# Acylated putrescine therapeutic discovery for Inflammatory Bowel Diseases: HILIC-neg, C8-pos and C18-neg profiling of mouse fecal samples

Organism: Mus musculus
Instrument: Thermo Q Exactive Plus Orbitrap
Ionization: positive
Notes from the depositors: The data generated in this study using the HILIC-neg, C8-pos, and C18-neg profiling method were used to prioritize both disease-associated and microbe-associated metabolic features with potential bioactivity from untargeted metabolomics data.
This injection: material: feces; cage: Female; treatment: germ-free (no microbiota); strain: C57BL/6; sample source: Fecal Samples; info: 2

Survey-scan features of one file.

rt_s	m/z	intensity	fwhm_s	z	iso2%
226	1031.591	4.0e5	2	1	-
226	510.257	1.9e6	4	1	-
226	690.463	7.4e5	3	1	-
226	311.185	3.8e5	7	-	-
226	422.171	3.2e5	2	1	-
226	569.333	1.2e6	3	1	-
226	384.274	6.8e5	4	-	-
226	397.305	6.8e5	8	1	-
226	398.275	3.8e5	3	-	-
226	734.489	3.5e5	3	1	-
226	414.321	9.9e5	3	1	-
226	514.291	4.5e5	6	1	-
226	376.261	4.1e5	3	2	-
226	555.281	3.5e5	4	-	-
226	309.205	3.0e5	13	-	-
227	405.309	5.0e5	5	-	-
227	227.200	4.8e5	5	-	-
227	375.321	3.6e5	4	1	-
227	420.287	3.0e5	3	2	-
227	282.171	4.1e5	2	2	-
227	478.262	3.0e5	3	1	-
227	359.326	1.2e6	3	1	-
227	570.384	7.0e5	4	1	-
227	563.336	7.0e5	3	1	-
227	586.379	3.6e5	5	-	-
227	285.206	3.3e5	10	-	-
228	243.195	6.0e5	5	1	-
228	906.496	3.0e5	3	1	-
228	242.284	7.6e5	3	1	-
228	243.215	4.5e5	3	-	-
228	366.264	4.4e5	3	1	-
228	371.240	4.2e5	3	1	-
228	253.180	5.9e5	6	1	-
228	243.159	4.3e5	6	-	-
228	432.238	1.3e6	3	1	-
228	342.264	1.2e6	4	1	-
229	280.188	1.8e6	3	1	-
229	415.211	1.5e6	3	1	-
229	666.332	3.7e5	3	2	-
229	225.148	3.6e5	8	-	-
229	318.300	6.5e5	3	1	-
229	227.161	4.6e5	3	-	-
230	577.355	4.2e5	3	1	-
230	256.299	3.3e5	3	-	-
230	454.316	7.2e5	3	1	-
230	442.316	4.9e5	3	-	-
230	616.426	1.8e6	3	1	9
230	660.452	1.5e6	3	1	9
230	239.161	1.3e6	6	1	-
230	589.299	7.1e5	5	1	-
230	256.263	5.6e5	8	1	-
230	367.331	4.3e5	5	1	-
231	365.316	8.7e5	3	1	-
231	704.478	8.2e5	3	1	12
231	383.269	5.8e5	3	2	-
231	748.504	3.4e5	4	-	-
231	603.318	3.0e5	3	1	-
231	405.282	7.0e5	3	2	-
231	299.161	3.8e5	4	-	-
231	348.310	3.3e5	11	-	-
231	347.305	7.8e5	3	-	-
231	555.310	7.5e5	3	1	-
232	386.290	6.2e5	3	-	-
232	409.256	1.3e6	6	1	-
232	254.211	1.2e6	3	1	-
232	272.222	8.7e5	3	1	-
232	427.296	5.2e5	3	2	-
232	407.324	7.9e5	3	1	-
232	332.289	6.3e5	3	1	-
232	290.269	4.5e5	3	1	-
232	416.337	4.1e5	3	1	-
232	449.309	3.4e5	3	2	-
232	312.193	3.4e5	3	-	-
232	628.426	5.3e5	3	1	-
232	644.421	3.2e5	5	1	-
233	310.235	1.0e6	3	1	-
233	444.295	5.8e5	3	1	-
233	256.227	1.8e6	3	1	-
233	372.347	5.3e5	9	1	-
233	601.300	4.4e5	5	1	-
233	301.284	3.6e5	6	-	-
234	297.242	1.7e6	3	1	-
234	279.231	1.3e6	3	1	-
234	315.253	1.0e6	3	1	-
234	269.172	5.9e5	5	1	-
234	337.235	1.4e6	3	1	-
234	270.315	3.3e5	3	-	-
234	635.397	3.2e5	3	1	-
234	403.293	1.6e6	7	1	-
234	430.292	7.3e5	3	1	-
234	689.346	5.9e5	3	1	-
234	425.337	4.3e5	5	1	-
235	344.279	1.7e6	3	1	-
235	444.332	4.0e5	3	1	-
235	719.498	3.7e5	3	1	-
235	706.373	3.2e5	3	1	-
235	674.468	1.5e6	3	1	9
235	464.283	1.2e6	3	1	-
235	390.277	7.9e5	3	2	-
235	500.304	5.7e5	3	1	-
235	482.293	5.5e5	3	1	-
236	412.290	1.0e6	3	2	-
236	327.078	9.9e5	5	-	-
236	718.494	9.7e5	3	-	-
236	434.303	1.0e6	3	2	-
236	762.520	4.3e5	3	1	-
236	270.206	4.0e5	6	-	-
236	478.329	4.3e5	3	2	-
236	313.237	3.6e5	11	1	-
236	440.337	3.2e5	7	1	-
236	387.193	5.5e5	3	1	-
236	546.309	3.7e5	3	1	-
236	311.221	3.3e5	13	-	-
236	399.271	3.3e5	8	-	-
236	409.175	3.2e5	3	-	-
236	349.237	3.1e5	4	-	-
236	539.322	3.0e5	3	-	-
237	382.295	4.6e5	4	1	-
237	461.930	4.5e5	4	-	-
237	451.908	4.1e5	4	-	-
237	463.927	4.1e5	3	-	-
237	434.882	1.6e6	4	1	26
237	447.914	1.3e6	4	1	84
237	450.873	1.2e6	4	1	-
237	456.864	7.4e5	4	1	-
237	445.917	6.2e5	4	-	-
237	286.274	3.5e5	7	1	-
238	686.468	3.3e5	3	1	-
238	234.162	3.1e5	5	-	-
239	439.353	8.0e5	3	1	-
239	568.311	6.5e5	5	1	-
239	365.277	1.6e6	6	1	-
239	387.358	5.6e5	3	1	-
239	392.278	5.3e5	3	1	-
239	240.232	4.4e5	6	-	-
240	492.327	3.1e5	3	2	-
240	408.394	8.8e5	3	1	-
240	525.307	4.1e5	2	1	-
240	235.169	1.5e6	5	1	-
240	946.527	1.2e6	3	1	22
240	732.509	9.8e5	4	1	-
240	335.219	8.5e5	6	1	-
240	295.226	7.6e5	10	1	-
240	330.263	6.5e5	5	1	-
240	412.305	5.7e5	6	1	-
240	493.280	3.9e5	3	-	-
240	776.535	5.0e5	3	1	15
241	441.311	1.3e6	3	2	-
241	388.771	3.4e5	3	2	-
241	820.561	3.3e5	3	1	-
241	327.252	3.1e5	7	-	-
241	594.160	3.1e5	3	1	-
241	463.324	1.3e6	3	2	-
241	419.298	1.2e6	3	2	-
241	397.285	1.0e6	3	2	-
241	410.324	9.5e5	10	1	-
241	388.342	7.3e5	10	1	-
241	485.337	7.2e5	3	2	-
241	367.245	5.7e5	8	1	-
241	331.187	4.7e5	4	1	-
241	507.350	4.4e5	3	1	-
241	308.220	3.1e5	6	1	-
241	238.143	1.2e6	3	1	-
241	291.195	4.4e5	5	1	-
241	358.295	3.7e5	6	-	-
241	458.347	4.6e5	3	1	-
242	346.331	3.6e5	3	1	-
242	394.295	1.1e6	4	1	-
242	344.315	4.5e5	8	1	-
242	251.200	3.4e5	10	1	-
242	409.342	4.4e5	4	1	-
243	286.237	4.5e5	7	1	-
243	306.203	3.7e5	6	-	-
243	223.063	6.5e5	5	-	-
243	297.082	3.6e5	5	-	-
243	271.190	3.3e5	10	-	-
243	242.284	1.3e6	3	1	-
243	398.326	4.5e5	7	1	-
243	411.282	4.0e5	3	2	-
244	647.508	1.1e6	3	1	9
244	438.319	7.2e5	9	1	-
244	521.347	3.5e5	4	-	-
244	507.377	3.0e5	3	-	-
244	453.368	1.5e6	3	1	-
245	249.185	1.6e6	5	1	-
245	259.190	1.4e6	5	1	-
245	352.320	6.7e5	9	-	-
245	315.194	3.4e5	5	-	-
245	332.279	3.2e5	6	1	-
245	228.268	1.3e6	6	1	-
245	376.305	6.3e5	6	1	-
245	420.331	5.9e5	6	1	-
245	464.358	3.0e5	6	1	-
245	275.200	3.0e5	4	-	-
246	293.210	8.0e5	7	1	-
246	790.551	4.6e5	4	1	-
246	470.332	1.5e6	3	2	-
246	382.279	1.2e6	4	2	-
246	373.766	1.2e6	5	2	-
246	660.339	1.0e6	3	1	9
246	395.779	4.2e5	3	2	-
246	321.149	3.7e5	6	1	-
246	834.577	3.2e5	3	1	-
246	350.305	3.1e5	10	-	-
246	426.306	1.4e6	4	2	-
246	448.318	1.4e6	3	2	-
246	514.358	9.4e5	4	2	-
246	404.292	8.8e5	3	2	-
246	386.326	5.8e5	8	1	-
246	594.326	3.2e5	5	1	-
246	244.227	3.2e5	5	-	-
246	343.131	3.1e5	5	-	-
247	310.201	1.3e6	6	1	-
247	492.345	1.2e6	4	2	-
247	298.346	7.7e5	3	1	-
247	536.371	5.2e5	3	2	-
247	406.293	3.3e5	11	1	-
247	374.326	3.0e5	3	1	-
247	484.325	3.0e5	5	1	-
247	414.321	6.3e5	3	1	10
247	269.247	4.6e5	6	1	-
247	644.400	3.8e5	3	1	-
247	408.308	8.2e5	8	1	-
247	320.255	5.6e5	5	-	-
248	256.227	9.2e5	4	-	-
248	298.274	8.1e5	4	1	-
248	324.250	6.2e5	8	1	-
248	273.184	5.9e5	6	1	-
248	302.269	4.3e5	13	-	-
248	280.263	4.0e5	6	1	-
248	222.182	3.3e5	5	-	-
249	285.242	7.8e5	7	1	-
249	638.389	4.8e5	5	1	-
249	247.226	4.7e5	10	-	-
249	440.303	4.7e5	4	2	-
249	272.294	1.3e6	9	1	-
249	368.315	9.6e5	8	1	-
250	390.297	7.9e5	8	1	-
250	284.294	7.0e5	10	1	-
250	550.368	4.1e5	4	2	-
250	267.195	3.7e5	9	-	-
250	369.262	3.6e5	11	1	-
251	241.216	3.1e5	12	-	-
251	384.310	3.4e5	14	1	-
251	403.289	5.3e5	5	-	-
251	367.331	8.5e5	3	1	-
252	285.206	1.6e6	6	1	-
252	402.787	1.3e6	5	1	-
252	543.379	8.8e5	4	2	-
252	459.355	3.2e5	5	-	-
252	804.567	1.5e6	5	1	14
252	565.392	6.3e5	3	2	-
252	467.384	3.1e5	4	-	-
252	477.340	1.6e6	4	2	-
252	455.326	1.5e6	4	2	-
252	499.353	1.4e6	4	2	-
252	521.366	1.3e6	4	2	-
252	433.314	1.0e6	5	1	-
253	946.527	9.0e5	4	1	23
253	433.815	4.8e5	5	-	-
253	317.208	1.4e6	6	1	-
254	257.211	8.0e5	3	1	-
254	275.221	4.9e5	3	1	-
254	457.303	1.3e6	3	1	5
254	421.232	5.3e5	4	1	-
254	422.326	5.3e5	6	-	-
254	273.206	5.2e5	8	1	-
254	291.252	5.0e5	10	-	-
254	308.279	3.5e5	10	1	-
254	299.161	3.3e5	5	-	-
254	400.280	3.7e5	3	1	-
255	502.316	6.9e5	3	1	-
255	253.216	6.0e5	10	1	-
255	329.211	3.4e5	6	-	-
255	485.289	4.6e5	3	1	-
256	469.324	5.2e5	4	-	-
256	322.271	1.8e6	3	1	-
256	282.279	1.3e6	3	1	-
256	335.164	9.3e5	6	1	-
256	357.146	7.1e5	6	1	-
256	426.321	4.5e5	4	-	-
256	342.336	8.4e5	4	1	-
257	366.300	6.1e5	9	1	-
257	580.886	3.0e5	4	2	-
257	579.389	4.4e5	4	1	47
257	388.281	3.4e5	8	-	-
257	401.229	3.2e5	14	-	-
257	310.310	3.2e5	9	1	-
258	437.373	1.4e6	3	1	-
258	280.224	6.7e5	3	1	-
258	459.355	6.0e5	4	1	-
258	372.329	3.5e5	6	-	-
258	323.219	1.5e6	3	1	-
258	301.237	5.8e5	3	-	-
258	283.226	3.1e5	5	1	-
258	467.384	4.6e5	3	-	-
259	371.326	1.6e6	6	-	-
259	258.242	1.4e6	4	1	-
259	460.293	3.0e5	6	-	-
259	398.326	1.5e6	5	-	-
259	659.412	9.7e5	3	1	12
259	355.284	7.6e5	7	1	-
259	393.307	6.8e5	6	1	-
259	373.294	3.1e5	7	1	-
259	594.413	5.7e5	4	2	-
259	602.899	4.5e5	4	2	-
259	403.232	4.4e5	5	1	-
259	654.457	3.1e5	4	1	-
259	506.361	1.7e6	4	2	-
259	319.224	1.7e6	5	1	-
259	462.334	1.1e6	5	2	-
259	572.400	9.9e5	5	2	-
259	237.221	6.6e5	6	-	-
259	862.609	6.0e5	5	1	17
259	374.362	5.0e5	4	1	-
259	390.321	4.2e5	7	-	-
260	304.248	1.8e6	5	1	-
260	284.331	1.7e6	3	1	-
260	484.348	1.5e6	5	1	-
260	550.387	1.2e6	4	2	-
260	255.231	1.2e6	6	1	-
260	287.221	1.1e6	5	1	-
260	309.203	4.0e5	5	-	-
260	374.343	4.0e5	7	1	-
260	399.329	3.9e5	5	1	-
260	318.264	3.0e5	5	-	-
260	528.374	1.4e6	5	2	-
260	431.808	6.0e5	5	2	-
260	507.364	3.5e5	4	-	-
260	484.849	7.8e5	5	-	-
260	386.326	3.9e5	5	1	-
260	504.320	3.5e5	8	1	-
261	468.389	3.7e5	7	-	-
261	437.348	9.3e5	3	1	-
262	468.308	6.1e5	3	-	-
262	328.266	5.4e5	23	-	-
262	394.329	1.5e6	7	1	4
262	624.912	4.6e5	4	-	-
262	373.350	3.4e5	17	-	-
263	324.287	1.7e6	4	1	-
263	520.358	3.4e5	5	2	-
263	270.315	3.3e5	3	1	-
263	498.345	4.2e5	5	2	-
264	343.331	3.9e5	3	1	-
264	608.410	5.4e5	5	2	-
264	431.315	3.1e5	4	1	-
265	299.221	4.3e5	9	-	-
265	451.389	4.1e5	3	1	-
265	297.082	3.4e5	8	-	-
265	256.299	3.3e5	3	1	-
265	326.378	1.2e6	3	1	-
265	368.259	5.6e5	15	-	-
266	518.324	9.3e5	4	1	6
266	478.292	7.7e5	4	1	-
266	370.331	6.6e5	13	1	-
267	392.313	1.2e6	13	1	5
267	346.331	6.2e5	6	1	-
267	631.920	5.4e5	5	2	-
267	623.434	5.1e5	4	2	-
267	328.284	3.0e5	11	1	-
267	535.382	1.4e6	6	-	-
267	601.421	9.4e5	5	1	-
267	389.111	3.0e5	6	1	-
268	579.408	1.2e6	5	2	-
268	642.421	4.1e5	4	1	26
268	513.369	1.5e6	5	1	-
268	557.395	1.3e6	5	2	-
268	299.258	1.2e6	4	-	-
268	237.075	1.1e6	51	-	-
268	263.237	8.3e5	5	1	-
268	316.284	5.9e5	6	1	-
268	601.922	5.6e5	5	-	-
268	469.342	1.5e6	6	2	-
268	372.347	1.3e6	17	-	-
268	535.883	9.3e5	5	2	-
269	321.240	1.3e6	5	1	-
269	344.352	1.0e6	10	-	-
269	294.240	4.2e5	6	1	-
269	491.355	8.7e5	5	2	-
269	272.258	7.8e5	7	1	-
269	529.457	3.8e5	4	1	-
269	654.435	3.6e5	4	2	-
270	513.870	8.1e5	5	1	-
270	349.234	6.9e5	5	1	-
270	371.162	4.1e5	7	-	-
270	653.933	5.0e5	5	-	-
270	410.324	8.3e5	3	1	-
270	592.432	4.2e5	8	-	-
271	331.224	6.6e5	6	1	-
271	238.067	4.8e5	51	-	-
271	250.177	3.0e5	5	-	-
271	494.323	7.4e5	5	1	-
271	449.153	6.0e5	48	-	-
271	397.294	1.9e6	7	1	6
271	228.232	1.5e6	6	1	-
271	227.127	4.3e5	6	-	-
271	419.276	3.6e5	6	1	-
272	349.180	6.0e5	6	-	-
273	394.329	1.6e6	8	1	-
273	313.273	1.2e6	9	1	-
